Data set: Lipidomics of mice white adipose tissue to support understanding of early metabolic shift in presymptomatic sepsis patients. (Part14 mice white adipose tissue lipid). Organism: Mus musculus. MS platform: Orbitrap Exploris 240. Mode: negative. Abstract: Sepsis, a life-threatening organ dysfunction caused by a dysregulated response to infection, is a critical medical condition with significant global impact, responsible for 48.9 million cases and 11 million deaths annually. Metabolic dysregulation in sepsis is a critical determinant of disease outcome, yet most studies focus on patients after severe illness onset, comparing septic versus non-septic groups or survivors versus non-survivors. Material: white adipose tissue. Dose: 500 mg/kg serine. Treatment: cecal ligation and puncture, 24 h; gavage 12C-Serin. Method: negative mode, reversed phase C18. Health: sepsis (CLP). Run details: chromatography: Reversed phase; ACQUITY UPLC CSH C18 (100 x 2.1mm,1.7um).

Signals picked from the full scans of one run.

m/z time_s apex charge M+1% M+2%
509.101 81 3.2e5 1 32 -
519.997 81 2.9e5 1 37 -
629.998 81 1.2e5 - - -
579.064 82 6.7e5 1 50 30
597.988 82 5.7e5 1 48 46
463.095 82 4.8e5 - - -
417.135 82 3.6e5 - - -
426.031 82 3.4e5 - - -
436.060 82 3.3e5 - - -
299.044 82 3.1e5 - - -
904.110 82 2.6e5 1 79 59
464.095 82 2.5e5 - - -
530.024 82 2.2e5 - - -
828.112 82 2.1e5 1 52 -
563.069 82 1.9e5 - - -
526.091 82 1.8e5 - - -
571.972 82 1.8e5 1 38 65
551.069 82 1.7e5 - - -
582.000 82 1.7e5 1 58 -
428.027 82 1.7e5 - - -
549.988 82 1.7e5 1 31 -
507.061 82 1.5e5 - - -
653.083 82 1.2e5 1 49 -
540.330 82 1.0e6 1 31 -
515.956 82 5.2e5 1 25 11
298.047 82 4.1e5 - - -
221.025 82 2.8e5 - - -
574.991 82 1.2e5 - - -
544.997 83 2.0e5 1 49 -
575.924 84 3.4e5 - - -
204.974 84 1.6e5 - - -
549.014 84 1.5e5 - - -
567.942 84 1.4e5 - - -
962.098 85 6.3e5 1 69 62
902.131 85 4.9e5 - - -
226.007 85 1.8e5 - - -
225.008 85 1.1e6 - - -
663.997 85 4.2e5 - - -
561.040 85 2.6e5 - - -
572.383 85 2.6e5 - - -
201.071 85 2.3e5 - - -
640.017 85 2.2e5 - - -
641.377 85 2.0e5 - - -
578.055 85 1.7e5 - - -
299.259 85 1.3e5 - - -
703.348 85 1.2e5 - - -
594.014 86 1.0e6 1 57 -
203.087 86 9.5e5 - - -
509.100 86 8.9e5 1 29 -
656.020 86 8.7e5 1 53 35
621.957 86 7.4e5 1 49 102
566.346 86 7.2e5 1 25 -
583.985 86 6.9e5 1 46 -
627.067 86 6.4e5 1 46 29
604.043 86 5.9e5 1 52 -
608.989 86 5.9e5 1 49 66
452.278 86 5.9e5 - - -
974.155 86 5.8e5 1 97 -
621.092 86 5.8e5 1 55 37
507.121 86 5.6e5 1 40 -
487.113 86 5.0e5 1 37 -
593.097 86 4.6e5 - - -
551.087 86 4.5e5 1 44 31
625.953 86 4.2e5 - - -
620.092 86 3.6e5 - - -
203.074 86 3.3e5 - - -
533.118 86 3.1e5 - - -
544.038 86 2.8e5 1 55 -
1438.274 86 2.7e5 1 136 -
629.988 86 2.4e5 1 53 56
1020.158 86 2.3e5 - - -
626.003 86 1.8e5 - - -
227.492 86 1.6e5 - - -
551.012 86 1.5e5 - - -
650.045 86 1.5e5 - - -
592.100 86 1.3e5 - - -
733.047 86 1.2e5 - - -
612.019 86 1.2e5 - - -
645.992 87 1.0e6 1 42 84
497.093 87 8.5e5 1 40 56
590.043 87 4.6e5 - - -
674.026 87 4.5e5 1 51 32
591.044 87 3.8e5 - - -
549.091 87 3.8e5 1 57 -
623.029 87 2.6e5 1 64 -
1021.159 87 2.5e5 1 75 -
445.084 87 2.0e5 - - -
1010.130 87 1.6e5 - - -
698.067 87 1.5e5 - - -
591.137 87 1.3e5 - - -
227.496 87 1.2e5 - - -
601.009 87 5.6e5 1 40 29
619.016 87 4.7e5 1 61 28
665.999 87 2.4e5 1 54 -
664.998 87 1.6e5 - - -
642.015 87 1.4e5 - - -
590.978 88 8.7e5 1 43 -
645.073 88 5.3e5 1 43 18
612.999 88 2.0e5 - - -
1037.132 88 1.7e5 - - -
626.952 88 1.7e5 - - -
511.962 89 1.4e5 - - -
485.338 90 7.5e5 1 24 -
478.294 91 7.1e5 1 29 -
678.978 91 3.2e5 1 29 -
506.289 91 1.6e5 - - -
563.033 91 1.1e6 1 45 27
462.080 91 8.9e5 1 21 89
591.987 91 8.8e5 1 42 25
225.008 91 5.2e5 - - -
466.074 91 2.7e5 1 18 -
417.207 91 2.2e5 - - -
430.096 91 1.4e5 1 29 -
637.052 92 4.7e5 1 52 33
655.976 92 4.3e5 1 54 60
221.025 92 3.1e5 - - -
433.103 92 1.9e5 1 31 22
436.132 92 1.9e5 - - -
571.929 93 3.0e5 1 48 -
653.086 93 2.6e5 1 53 -
549.070 93 2.4e5 1 41 24
645.948 93 2.3e5 1 43 76
567.996 93 1.4e5 1 35 50
627.982 93 5.6e5 1 44 68
609.059 93 4.2e5 1 53 39
638.010 93 3.0e5 1 50 -
575.070 93 1.3e5 - - -
663.958 95 5.2e5 1 45 89
449.043 95 3.9e5 1 39 25
493.069 95 2.8e5 1 45 32
521.083 95 2.6e5 1 52 27
617.934 95 2.2e5 1 43 96
371.066 95 2.0e5 - - -
610.034 95 1.8e5 1 47 -
667.953 95 1.7e5 1 34 -
655.061 95 1.0e6 1 50 33
673.987 95 7.1e5 1 51 71
684.015 95 3.8e5 1 50 35
677.983 95 1.4e5 - - -
255.822 95 1.4e5 - - -
215.868 97 3.7e5 - - -
436.283 98 2.7e5 1 23 -
205.840 99 4.3e5 - - -
219.175 100 3.0e5 1 18 -
700.020 100 2.2e5 1 61 68
681.096 100 1.6e5 1 58 41
655.976 101 3.6e5 1 50 66
683.057 101 8.2e5 1 57 35
478.134 101 4.0e5 1 22 57
695.948 101 1.8e5 1 47 25
666.005 101 1.6e5 1 50 42
514.111 101 1.4e5 1 25 80
683.921 101 1.3e5 1 48 54
567.088 102 6.0e5 1 50 32
691.953 102 5.0e5 1 55 100
701.982 102 3.7e5 1 63 68
521.082 102 1.7e5 1 47 34
547.092 103 3.2e5 1 33 27
566.017 103 2.5e5 1 35 46
431.123 103 1.7e5 1 35 -
412.043 103 1.4e5 - - -
414.040 103 1.2e5 - - -
637.053 104 3.3e5 1 59 38
645.947 104 1.8e5 1 54 106
555.988 104 1.7e5 1 37 91
533.040 105 3.3e5 1 38 26
551.965 105 1.7e5 1 44 50
541.936 105 1.4e5 1 31 86
217.866 107 2.5e5 - - -
596.010 107 1.1e6 1 52 60
606.038 107 5.4e5 1 44 29
207.837 107 4.6e5 - - -
303.939 107 1.3e5 - - -
221.842 108 4.4e5 - - -
341.049 109 3.1e5 - - -
225.897 109 1.8e5 - - -
517.080 109 1.8e5 1 43 -
531.951 109 1.5e5 1 33 89
487.126 109 1.3e5 1 41 -
256.955 109 5.8e5 - - -
445.079 109 5.7e5 1 32 12
541.980 109 3.4e5 1 37 66
516.079 109 3.1e5 - - -
485.963 109 3.0e5 1 30 -
506.050 109 2.8e5 1 37 67
440.027 109 2.3e5 1 44 -
552.009 109 2.0e5 1 45 -
495.994 109 2.0e5 1 20 -
473.938 109 2.0e5 1 36 44
471.941 109 1.7e5 1 30 -
490.002 109 1.5e5 1 31 -
440.119 109 1.4e5 1 29 79
210.950 110 6.9e5 - - -
607.078 110 6.3e5 1 53 33
581.994 110 3.3e5 1 37 61
563.069 110 2.9e5 1 38 29
229.874 110 2.0e5 - - -
209.834 110 1.7e5 - - -
592.023 110 1.6e5 1 27 61
661.979 110 1.6e5 1 53 49
